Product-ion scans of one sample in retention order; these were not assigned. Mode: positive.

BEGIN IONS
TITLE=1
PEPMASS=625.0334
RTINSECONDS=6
331.9523 3
393.9684 4
413.9747 3
415.9728 2
455.9853 4
475.9943 4
477.9872 6
540.0056 14
541.0085 4
558.0148 6
559.0168 2
622.0282 100
623.0314 37
END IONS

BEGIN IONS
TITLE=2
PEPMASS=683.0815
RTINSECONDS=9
131.0047 3
136.0918 3
201.0182 3
204.9757 2
273.9803 2
318.0987 2
331.9440 3
413.9650 2
446.9722 2
475.9899 4
540.0001 11
542.0265 2
549.8406 4
558.0142 3
602.0218 3
621.7921 4
622.0286 100
622.1873 4
623.0261 16
624.0601 4
625.0505 2
679.9768 2
END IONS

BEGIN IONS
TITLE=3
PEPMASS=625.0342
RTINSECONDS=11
289.9424 2
331.9520 3
351.9609 2
393.9707 4
413.9773 2
415.9726 3
455.9856 4
475.9911 4
477.9895 6
540.0043 19
541.0060 4
558.0138 5
559.0173 2
622.0280 100
623.0312 39
END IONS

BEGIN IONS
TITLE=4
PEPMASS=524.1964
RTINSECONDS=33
86.0972 2
91.0568 2
95.0491 3
119.0509 6
123.0440 23
124.0458 3
136.0753 82
137.0793 8
147.0426 18
149.0239 3
165.0547 100
166.0569 16
167.0576 4
182.0807 100
183.0834 13
184.0864 2
214.0886 2
END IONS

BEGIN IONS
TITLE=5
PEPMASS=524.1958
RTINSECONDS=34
119.0480 10
123.0444 17
124.0467 2
132.1017 2
136.0761 85
137.0780 12
147.0432 19
149.0217 4
165.0549 100
166.0576 9
167.0602 2
182.0808 92
183.0842 11
184.0849 5
END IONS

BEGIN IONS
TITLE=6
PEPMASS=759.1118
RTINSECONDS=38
121.0648 40
122.0682 4
138.0917 15
540.0058 5
622.0281 100
623.0286 17
624.0324 3
END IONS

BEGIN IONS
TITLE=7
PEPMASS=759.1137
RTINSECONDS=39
121.0652 35
122.0688 5
138.0918 19
139.0942 2
540.0034 4
622.0286 100
623.0317 15
624.0328 3
END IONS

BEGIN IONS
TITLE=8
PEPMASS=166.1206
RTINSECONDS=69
79.0568 7
84.0832 40
85.0965 4
86.0978 9
90.0578 6
91.0555 100
92.0589 5
93.0396 4
94.0048 4
95.0500 8
95.0654 5
95.0894 4
98.0793 4
99.0562 5
102.0468 4
104.0633 4
105.0738 4
107.0487 12
108.0593 9
118.0395 8
119.0505 39
120.0873 6
124.0913 4
130.1054 4
134.0399 4
135.0471 4
136.0529 31
151.0750 25
END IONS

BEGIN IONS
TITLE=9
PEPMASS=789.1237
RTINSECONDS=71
119.0529 5
151.0745 96
152.0768 9
153.0795 4
160.0995 4
168.1007 29
175.1238 3
201.1536 4
209.1300 3
268.1092 8
268.1502 4
326.0417 6
327.0226 4
351.0354 4
391.7131 3
424.3109 3
482.1683 3
487.3866 4
517.2995 3
540.0006 5
558.0209 4
622.0266 100
622.1647 7
622.6056 3
623.0278 20
624.0351 4
694.0849 3
787.5008 3
END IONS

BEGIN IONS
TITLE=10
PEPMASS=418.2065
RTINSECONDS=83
103.0552 9
107.0475 4
120.0810 100
121.0491 2
121.0839 13
131.0490 8
149.0600 7
166.0858 69
167.0889 7
173.1302 2
END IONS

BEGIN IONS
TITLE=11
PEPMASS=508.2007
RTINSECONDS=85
116.0806 7
119.9490 7
119.9730 9
120.0809 100
121.0865 13
127.0389 9
130.0491 8
131.0502 10
132.0605 7
134.0719 7
136.0741 12
149.0614 10
149.0844 8
152.0572 22
155.0131 7
166.0856 69
167.0863 17
173.0852 9
201.0491 7
203.0472 8
240.0706 7
242.0941 9
284.0263 7
310.1541 8
319.1810 7
321.0736 7
350.1104 7
371.1412 9
END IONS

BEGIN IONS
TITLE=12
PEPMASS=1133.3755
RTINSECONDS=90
152.0567 71
153.0583 5
284.0984 100
285.1003 12
286.1057 2
567.1899 14
568.1929 4
END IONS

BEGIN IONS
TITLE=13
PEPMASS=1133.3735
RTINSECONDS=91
152.0566 63
153.0584 5
284.0982 100
285.1008 13
567.1884 13
568.1881 3
END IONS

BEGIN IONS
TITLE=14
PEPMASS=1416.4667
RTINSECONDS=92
152.0566 41
153.0588 3
284.0984 100
285.1002 12
286.1010 2
567.1893 34
568.1907 8
END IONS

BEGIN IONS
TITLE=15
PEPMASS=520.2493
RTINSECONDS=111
88.0434 9
112.9889 9
113.0671 9
117.0553 16
123.0430 9
152.0569 73
153.0597 16
156.0697 7
165.0517 13
171.1316 10
220.0252 7
221.0853 9
236.1265 100
237.0299 8
237.1323 16
241.0962 8
253.1532 94
253.1985 9
254.1554 13
258.8999 8
268.1052 10
269.1289 7
293.0441 10
317.9960 8
323.9985 8
330.0694 7
340.9940 8
472.2435 8
END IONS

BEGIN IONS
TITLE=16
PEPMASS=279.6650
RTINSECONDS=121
84.0831 15
85.0305 5
107.0519 6
108.0595 10
110.9607 7
115.0526 5
121.0908 5
123.0834 6
128.9578 5
129.1025 7
133.0503 17
137.1143 5
149.9848 5
150.0771 100
150.1276 6
156.0747 5
156.1169 7
156.9627 5
162.0911 10
166.1082 8
168.9950 5
185.0353 7
190.0837 13
206.0803 16
209.0899 5
210.1751 5
215.1383 5
244.1530 5
END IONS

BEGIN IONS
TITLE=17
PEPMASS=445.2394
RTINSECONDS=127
84.0478 5
96.0427 3
110.0343 4
123.0502 4
129.0616 8
130.0503 7
131.0556 4
135.0319 8
141.0658 10
147.0757 20
152.0558 100
153.0566 6
154.0479 4
157.0575 5
169.0602 19
171.1537 4
177.0829 4
186.0862 25
196.1420 3
197.1266 14
206.0959 4
220.0596 14
237.0814 4
254.1507 3
260.1596 13
266.0651 10
283.0900 21
284.0939 5
END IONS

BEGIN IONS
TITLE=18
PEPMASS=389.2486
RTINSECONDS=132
88.0415 4
89.0397 4
93.0300 4
98.9790 4
101.0670 4
110.0718 10
115.9607 4
117.0334 6
135.0409 16
139.0367 8
143.0799 5
145.0280 13
149.0227 6
152.1451 4
153.0441 4
159.0746 4
163.0382 100
164.0436 5
175.1216 5
184.0952 4
195.0948 4
217.1208 6
226.0918 4
238.1352 4
242.1314 4
276.1636 5
383.0682 4
389.2461 7
END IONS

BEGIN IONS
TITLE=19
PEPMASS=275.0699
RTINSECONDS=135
84.0863 7
94.0417 13
95.0245 9
96.0282 13
97.0285 22
98.9928 6
112.0513 100
112.0829 7
116.9886 6
127.0591 7
129.1038 6
131.0479 7
136.9955 6
156.1068 9
157.1370 7
166.0995 8
171.0753 6
179.0423 7
181.1154 6
184.0790 6
185.1021 9
195.1139 6
201.1309 6
222.1270 8
227.9162 7
237.1635 6
241.1361 6
245.1636 6
END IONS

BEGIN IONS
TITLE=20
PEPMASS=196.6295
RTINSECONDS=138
77.0410 5
84.0826 20
85.0909 4
91.0526 10
94.0645 4
100.0819 4
103.0549 29
104.0609 5
105.0682 7
110.0659 4
112.0767 5
113.9419 4
117.0719 5
118.0662 5
120.0809 100
121.0849 9
123.0401 5
125.0744 7
129.1042 4
130.0613 4
130.0865 10
131.0024 4
137.1328 5
147.1160 4
161.0316 6
170.1062 7
173.0302 6
192.1672 4
END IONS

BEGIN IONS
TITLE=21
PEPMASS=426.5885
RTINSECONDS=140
93.0458 10
110.0718 100
111.0773 10
112.0840 7
127.0499 8
129.1025 17
136.0549 6
155.0912 20
157.1066 9
164.1169 7
166.0578 7
167.0689 26
177.0568 23
186.1222 7
198.0850 8
209.0800 9
209.1416 7
210.0867 7
220.1059 7
221.1067 7
227.0878 16
237.1332 9
243.1060 7
249.0957 9
266.1223 11
342.2164 7
348.8635 6
359.2413 8
END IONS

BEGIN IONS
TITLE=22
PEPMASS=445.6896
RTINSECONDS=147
84.0469 23
85.0506 13
102.0549 92
113.0712 13
115.0824 13
129.1013 41
130.0508 16
130.0832 29
141.0653 33
147.1132 31
157.0600 13
159.0747 25
169.0610 39
171.0748 22
181.0960 21
187.0718 20
188.0763 12
203.0670 19
226.1546 25
244.1653 100
245.0728 22
245.1648 20
286.1124 12
298.1002 11
314.0934 12
355.1993 34
356.2012 11
373.2044 23
END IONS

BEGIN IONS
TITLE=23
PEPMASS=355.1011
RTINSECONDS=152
84.0451 11
93.0089 11
97.0656 12
107.0498 13
112.0777 10
117.0345 16
120.0798 10
121.0273 14
129.1034 30
135.0443 25
136.0500 11
136.0745 14
145.0325 16
152.0544 13
163.0375 100
163.0711 15
164.0355 15
167.0909 10
175.1165 11
176.9917 11
178.0762 12
183.1441 11
192.0626 16
201.0457 13
205.0669 12
224.0575 10
277.1584 11
324.1810 10
END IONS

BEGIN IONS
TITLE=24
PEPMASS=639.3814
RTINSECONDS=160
104.1059 9
110.0699 25
112.0504 9
121.0318 8
129.1033 8
140.0754 8
158.1007 8
166.0579 11
171.1477 9
200.1369 10
220.1167 15
276.0843 7
283.1495 7
336.1965 16
531.7843 9
532.3019 9
538.8098 11
540.3111 8
547.8160 7
560.8994 9
581.3193 7
581.8282 8
589.8443 10
603.8583 13
604.3617 19
630.8649 22
636.2088 10
639.3804 100
END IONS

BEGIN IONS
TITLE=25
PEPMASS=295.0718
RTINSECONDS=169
94.0453 5
95.0273 17
96.0263 5
97.0296 11
98.9365 5
102.1393 5
110.0357 18
110.0848 6
112.0508 89
121.0427 6
123.0454 7
124.0526 5
125.0590 5
125.0745 5
129.1070 7
135.0289 37
146.0672 5
149.0444 14
152.0563 100
153.0459 11
160.9687 5
165.0643 5
166.0713 40
167.0633 5
177.1452 4
192.0732 6
222.1092 5
291.1649 5
END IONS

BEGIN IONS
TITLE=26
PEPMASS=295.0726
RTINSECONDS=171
86.1009 4
94.0429 5
95.0232 9
95.0545 4
95.0972 4
97.0295 28
97.0735 4
110.0361 11
110.0714 4
112.0519 100
112.0862 3
113.0514 5
113.0708 4
120.0690 4
123.0435 3
130.0893 4
134.0498 5
135.0287 27
139.0958 3
149.0439 12
150.0596 4
152.0566 89
153.0571 7
166.0728 39
167.0565 4
189.0517 4
197.1468 4
288.1835 4
END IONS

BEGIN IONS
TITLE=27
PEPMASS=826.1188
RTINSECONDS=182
146.0594 3
188.0701 45
189.0737 4
205.0967 19
206.0984 2
540.0048 3
622.0280 100
623.0309 15
624.0320 2
END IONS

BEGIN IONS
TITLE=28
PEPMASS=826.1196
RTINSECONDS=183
146.0599 3
188.0703 42
189.0733 4
205.0966 18
206.0995 2
622.0278 100
623.0300 15
624.0314 3
END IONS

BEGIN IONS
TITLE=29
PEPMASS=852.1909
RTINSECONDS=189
86.1012 16
112.0461 6
125.9900 5
155.0058 6
175.1264 5
185.1659 17
188.0678 12
189.0735 7
205.0984 8
206.0960 7
213.1567 9
227.0765 10
228.0934 5
229.1576 5
231.1685 100
232.1699 14
238.0738 5
333.0548 5
443.1216 7
448.1290 5
463.1013 5
464.1218 6
475.1254 6
485.0788 6
551.2449 5
622.0263 65
623.0289 6
689.1980 5
END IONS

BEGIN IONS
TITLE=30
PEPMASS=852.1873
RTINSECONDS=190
86.0991 7
146.0659 8
153.1548 7
185.1630 9
188.0680 16
188.7948 6
205.0961 22
212.1051 6
214.1664 6
228.0801 7
231.1700 100
232.1724 17
317.0536 5
445.1620 5
446.1229 7
447.0930 9
463.1085 10
464.1027 8
475.1342 7
482.1203 6
485.0928 15
487.0781 6
540.0267 6
545.9686 6
622.0323 46
623.0296 9
624.0358 5
818.1230 7
END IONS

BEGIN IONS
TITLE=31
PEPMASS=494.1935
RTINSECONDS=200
98.0614 12
109.0318 14
110.0682 12
117.0747 11
125.9410 18
138.0540 13
139.0560 12
142.0947 11
148.0595 39
159.0866 14
159.1224 14
160.0719 11
168.0643 16
170.0617 17
175.0976 12
186.0773 17
188.0695 100
189.0700 18
203.0617 11
205.0962 17
207.1078 12
207.1565 14
218.0213 11
266.1127 14
293.1395 13
347.0200 13
405.9802 13
448.1419 13
END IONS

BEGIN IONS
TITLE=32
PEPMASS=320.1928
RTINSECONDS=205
84.0888 7
93.0457 7
103.0556 7
110.0698 27
111.0989 7
112.0861 10
114.0952 18
118.0661 22
132.1040 9
139.0969 10
143.0716 7
144.0813 24
145.0057 8
145.0775 8
146.0597 45
147.0619 19
147.0928 8
155.0430 7
155.0640 8
181.0659 7
182.1016 7
188.0714 100
189.0715 37
199.9821 7
205.0966 31
206.0978 7
220.1389 7
314.2134 7
END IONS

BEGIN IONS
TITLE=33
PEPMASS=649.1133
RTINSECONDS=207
112.0475 11
127.0435 10
136.0614 40
137.0631 11
152.0580 12
162.0668 20
175.0896 12
176.9917 13
185.0383 11
188.0716 28
190.0633 19
205.0962 14
216.0869 15
222.0086 11
285.0096 14
288.0359 100
289.0431 12
306.0535 11
316.0771 10
329.1835 11
341.0993 11
370.8658 11
371.1951 11
421.8488 11
472.1872 11
514.0663 24
515.0566 12
622.0355 16
END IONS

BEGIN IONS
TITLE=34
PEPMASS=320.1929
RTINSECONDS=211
83.0709 10
84.0454 17
84.0835 17
93.0474 13
95.0626 10
110.0727 100
111.0791 10
112.0867 11
113.0883 13
121.0645 12
122.0774 9
129.1008 18
130.0963 10
136.0612 32
138.0630 14
151.0843 12
155.0937 15
164.1162 21
176.0846 10
181.0586 14
184.1034 11
186.1226 10
197.9573 13
221.1064 13
226.0825 16
236.1176 11
237.1337 13
263.9386 9
END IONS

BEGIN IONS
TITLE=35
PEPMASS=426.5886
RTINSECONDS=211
84.0834 14
93.0453 21
94.0453 16
95.0604 14
110.0718 100
112.0866 24
115.0861 20
125.0656 15
129.1001 36
130.0471 32
137.0585 25
147.1132 17
155.0914 25
157.1067 22
160.1322 16
171.1453 30
176.1172 15
178.0673 17
181.0595 22
188.0700 17
198.0843 19
237.1319 14
238.1339 20
266.1241 17
359.2389 18
360.8828 21
377.7053 17
387.9014 16
END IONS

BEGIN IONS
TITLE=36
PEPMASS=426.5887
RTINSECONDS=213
84.0443 13
84.0841 13
93.0484 13
110.0719 100
111.0804 12
127.0592 14
129.1033 32
139.1006 11
154.1111 15
155.0938 28
157.1098 12
166.0634 14
171.1469 15
175.1145 21
176.1182 13
177.0976 12
186.1282 20
187.0994 16
196.0596 17
203.1393 13
210.1418 12
219.1201 22
237.1339 20
264.1541 15
279.1599 18
307.2145 12
325.1985 12
337.2026 14
END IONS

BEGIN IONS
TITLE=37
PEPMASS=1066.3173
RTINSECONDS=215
121.0287 81
122.0329 10
139.0383 8
151.0397 7
169.0476 10
179.0484 19
181.0466 8
189.0329 12
217.0472 6
233.0566 7
245.0574 9
249.0742 8
265.0708 11
267.0859 34
271.0587 8
283.0792 28
289.0700 29
290.0770 9
308.0906 100
309.0955 12
315.0643 11
350.0995 7
444.1046 9
454.1486 16
470.1417 10
606.1616 6
758.2020 7
1066.3229 17
END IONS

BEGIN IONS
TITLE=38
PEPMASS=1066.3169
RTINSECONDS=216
121.0283 58
122.0321 8
129.0541 7
151.0394 8
169.0486 12
179.0474 32
189.0336 9
223.0597 6
245.0613 6
265.0701 10
267.0862 27
268.0880 6
271.0599 8
283.0797 27
289.0681 29
290.0777 13
308.0905 100
309.0936 12
310.0840 8
315.0635 12
417.1187 7
418.1240 7
444.1114 10
454.1471 14
470.1419 7
758.2088 6
920.2527 6
1066.3167 9
END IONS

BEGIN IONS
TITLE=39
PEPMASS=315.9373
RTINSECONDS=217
84.0615 9
85.0855 9
93.0469 18
110.0056 9
110.0715 100
111.0730 11
112.0864 27
120.0828 12
121.0886 9
126.0682 12
129.1014 35
130.0689 9
142.0964 11
148.0972 9
151.0854 17
157.1096 11
174.1000 9
175.1164 13
181.1290 9
192.1137 10
195.1113 15
203.1387 10
219.1207 9
220.1148 12
254.1620 9
265.1281 11
283.1410 10
309.1692 12
END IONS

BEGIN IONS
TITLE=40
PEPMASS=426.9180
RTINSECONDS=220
84.0462 7
93.0446 8
110.0725 100
111.0730 12
112.0515 10
112.0889 10
129.1032 34
130.1043 6
155.0926 24
156.0951 6
166.0598 6
171.1472 11
186.1236 8
209.1346 6
212.1366 6
220.1094 8
237.1351 16
249.1006 12
266.1227 11
288.2032 6
315.2123 16
342.2170 9
350.7334 21
351.2332 15
360.8736 6
372.7242 8
381.1503 8
408.2425 8
END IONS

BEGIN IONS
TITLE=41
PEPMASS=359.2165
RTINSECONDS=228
83.0622 5
84.0474 9
84.0828 14
86.0966 5
93.0455 10
110.0721 100
111.0726 8
112.0868 11
115.0868 7
129.1020 67
130.1052 6
141.0677 5
155.0932 11
156.0765 15
164.1167 7
166.0604 13
175.1203 5
181.0613 7
186.1240 7
209.1376 8
220.1091 6
226.0788 5
237.1347 10
241.1298 6
249.0966 5
251.1535 6
254.1584 6
266.1232 6
END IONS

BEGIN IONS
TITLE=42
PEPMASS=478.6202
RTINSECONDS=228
84.0477 8
84.0836 12
110.0719 100
111.0738 12
129.1019 71
136.0755 11
139.0941 9
155.0920 39
157.0955 20
166.0618 19
171.1505 9
177.1010 10
186.1230 10
209.1394 19
220.1060 21
237.1347 22
248.1182 8
249.0991 9
249.1411 10
251.1400 9
256.1670 8
266.1228 15
283.1389 12
336.1959 9
365.1930 9
393.2183 10
471.7864 18
472.2829 9
END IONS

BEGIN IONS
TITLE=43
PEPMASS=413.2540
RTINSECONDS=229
84.0825 3
110.0727 6
111.0723 2
115.0878 3
117.0363 2
129.1022 8
135.0449 3
145.0272 8
150.0892 3
156.0767 4
163.0392 100
164.0426 10
167.1200 3
171.1488 4
175.1201 2
180.1019 3
197.1272 2
198.1134 4
215.1371 4
216.1225 5
234.1112 8
235.1189 3
251.1399 5
329.1493 11
330.1500 3
359.1650 3
END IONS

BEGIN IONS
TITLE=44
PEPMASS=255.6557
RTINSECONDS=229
83.0625 4
84.0807 3
91.0550 3
93.0465 8
95.0610 7
110.0721 100
111.0761 6
112.0823 2
122.0747 2
123.0463 2
127.0835 3
129.1022 22
130.1065 2
156.0768 45
157.0785 6
157.0966 2
166.0609 2
175.1277 2
184.1295 2
195.0809 2
209.1406 2
220.1053 2
237.1338 3
END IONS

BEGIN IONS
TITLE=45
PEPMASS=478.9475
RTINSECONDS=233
110.0719 100
112.0877 14
129.1020 42
136.0771 10
155.0912 26
157.0970 35
163.0362 13
166.0595 14
171.0631 13
186.1235 12
209.1441 14
237.1350 15
249.0962 10
266.1247 13
284.1448 9
288.2042 9
315.2115 10
342.2180 19
350.7305 16
351.2358 11
359.2408 10
381.1504 10
408.2428 13
445.9260 14
456.2982 10
464.2643 9
472.2765 12
473.7754 9
END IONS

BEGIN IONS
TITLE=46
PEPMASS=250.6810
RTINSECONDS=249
83.0525 12
85.0801 12
86.0984 56
87.1011 10
91.0568 20
105.0726 12
110.0712 25
112.0872 11
113.0679 13
114.1019 11
116.0714 22
120.0846 17
129.0997 16
130.0962 32
135.0585 10
138.0677 12
141.0678 14
145.0288 11
146.0302 13
156.1122 23
158.0928 49
162.0285 15
163.0368 31
175.1203 100
176.1223 22
178.0614 14
185.1623 26
193.1364 17
END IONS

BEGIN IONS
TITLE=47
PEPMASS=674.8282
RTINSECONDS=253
136.0756 100
137.0779 12
159.1118 18
163.0396 9
175.1182 27
185.0550 9
187.1075 14
191.0802 8
197.1284 8
202.0814 18
233.0913 35
250.1184 15
261.0859 15
278.1129 47
279.1168 12
317.1066 14
320.1213 9
325.1520 8
348.1202 7
354.2120 19
357.2050 7
365.1440 11
371.2379 20
463.1451 14
480.1706 18
529.3065 11
666.3192 10
674.8271 8
END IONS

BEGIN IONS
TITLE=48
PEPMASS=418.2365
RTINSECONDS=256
84.0812 15
86.0996 11
111.0911 12
120.0796 42
129.1018 100
130.0515 22
130.1053 16
146.0605 11
147.0735 16
155.1141 12
159.1098 19
162.0915 14
163.0395 17
182.1292 13
183.1122 22
183.1509 16
187.1156 11
188.0711 18
200.1380 22
201.1239 13
205.0947 22
207.1141 43
222.1192 11
276.1699 19
285.1532 11
356.1875 12
356.2274 19
363.2070 12
END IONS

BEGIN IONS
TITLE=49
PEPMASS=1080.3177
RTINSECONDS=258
163.0391 100
164.0420 11
355.1003 33
356.1062 6
377.0818 4
END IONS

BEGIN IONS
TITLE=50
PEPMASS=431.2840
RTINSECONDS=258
86.1007 59
101.1110 17
120.0786 33
129.1031 53
130.0506 20
131.0499 25
131.0787 21
136.0754 20
145.0306 22
151.0386 35
163.0390 37
171.1492 20
177.0512 14
183.0751 13
183.1467 62
185.1639 100
186.1673 19
187.0774 16
197.1636 15
211.1429 30
213.1605 43
214.1639 17
219.1337 63
225.0973 13
248.1290 14
271.0589 19
287.0944 31
298.1705 20
END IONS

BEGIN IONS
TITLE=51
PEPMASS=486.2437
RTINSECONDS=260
86.0957 18
110.0699 21
120.0807 18
129.1022 100
130.0990 29
136.0759 52
137.0790 18
147.0776 17
155.0789 27
163.0381 34
165.0566 22
182.0822 44
198.1241 45
200.1391 24
201.1234 19
212.1001 27
216.1316 45
235.1409 26
247.1390 20
255.1485 21
281.1226 20
299.1345 17
331.1840 31
331.6837 24
427.2251 17
435.7162 23
465.2417 19
475.2292 20
END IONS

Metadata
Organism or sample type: Solanum tuberosum
Mass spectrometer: maXis Impact
Study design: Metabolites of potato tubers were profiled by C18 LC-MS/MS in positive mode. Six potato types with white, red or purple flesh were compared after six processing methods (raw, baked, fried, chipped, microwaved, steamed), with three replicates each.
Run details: flesh color: Red; strain: Mountain Rose; method: C18 reversed-phase, positive polarity, maXis Impact; treatment: Baked; material: potato tuber
Title: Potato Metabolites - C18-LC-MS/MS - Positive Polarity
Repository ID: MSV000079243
